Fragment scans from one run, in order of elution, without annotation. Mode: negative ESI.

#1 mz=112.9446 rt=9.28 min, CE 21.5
HIGH [33-100%]: 68.994.

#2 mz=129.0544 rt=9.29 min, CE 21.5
HIGH [33-100%]: 59.079 74.963 85.028 99.924 101.023 110.853 129.055.

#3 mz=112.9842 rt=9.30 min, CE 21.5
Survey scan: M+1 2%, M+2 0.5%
HIGH [33-100%]: 68.994. MID [8-33%]: 112.984.

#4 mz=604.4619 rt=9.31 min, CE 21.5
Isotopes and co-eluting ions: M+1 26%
HIGH [33-100%]: 604.462. LOW [0-8%]: 82.920 362.435.

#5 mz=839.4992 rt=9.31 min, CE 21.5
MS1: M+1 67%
HIGH [33-100%]: 839.499. LOW [0-8%]: 232.051 301.743 363.715 621.700 644.788 779.498.

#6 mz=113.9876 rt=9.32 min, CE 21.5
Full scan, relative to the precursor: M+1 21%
HIGH [33-100%]: 68.994 69.998. MID [8-33%]: 70.922 97.930 113.987. LOW [0-8%]: 61.924 86.954 106.108.

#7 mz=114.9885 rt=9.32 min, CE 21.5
HIGH [33-100%]: 68.994 99.924. MID [8-33%]: 97.930. LOW [0-8%]: 71.048 114.988.

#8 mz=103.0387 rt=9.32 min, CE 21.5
HIGH [33-100%]: 57.033 59.049 100.925 103.038. MID [8-33%]: 57.932.

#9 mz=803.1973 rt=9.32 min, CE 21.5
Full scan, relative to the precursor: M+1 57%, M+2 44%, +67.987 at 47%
HIGH [33-100%]: 68.998 69.003 165.040 223.028 239.059. MID [8-33%]: 91.021. LOW [0-8%]: 85.924 779.747.

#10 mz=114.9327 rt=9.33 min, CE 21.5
HIGH [33-100%]: 68.994 99.924 114.933. LOW [0-8%]: 83.057 97.930.

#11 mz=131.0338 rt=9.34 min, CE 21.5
HIGH [33-100%]: 87.044 99.924 113.925. MID [8-33%]: 57.065 85.065 131.034.

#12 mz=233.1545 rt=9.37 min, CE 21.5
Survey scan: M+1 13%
HIGH [33-100%]: 233.154. MID [8-33%]: 69.217. LOW [0-8%]: 52.996 56.591 69.213 78.202 78.502 83.049 96.321 97.265 135.741 150.601.

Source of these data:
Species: Solanum lycopersicum
Instrument: Thermo Q Exactive Plus Orbitrap
Run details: extract: isopropanol/chloroform/methanol lipid extraction; treatment: hypoxia (48 h waterlogging); method: C30 reversed phase, negative mode; material: roots; strain: Moneymaker; chromatography: Reversed phase; Thermo Accucore C30 (150 x 2.1mm,2.6um)
Project: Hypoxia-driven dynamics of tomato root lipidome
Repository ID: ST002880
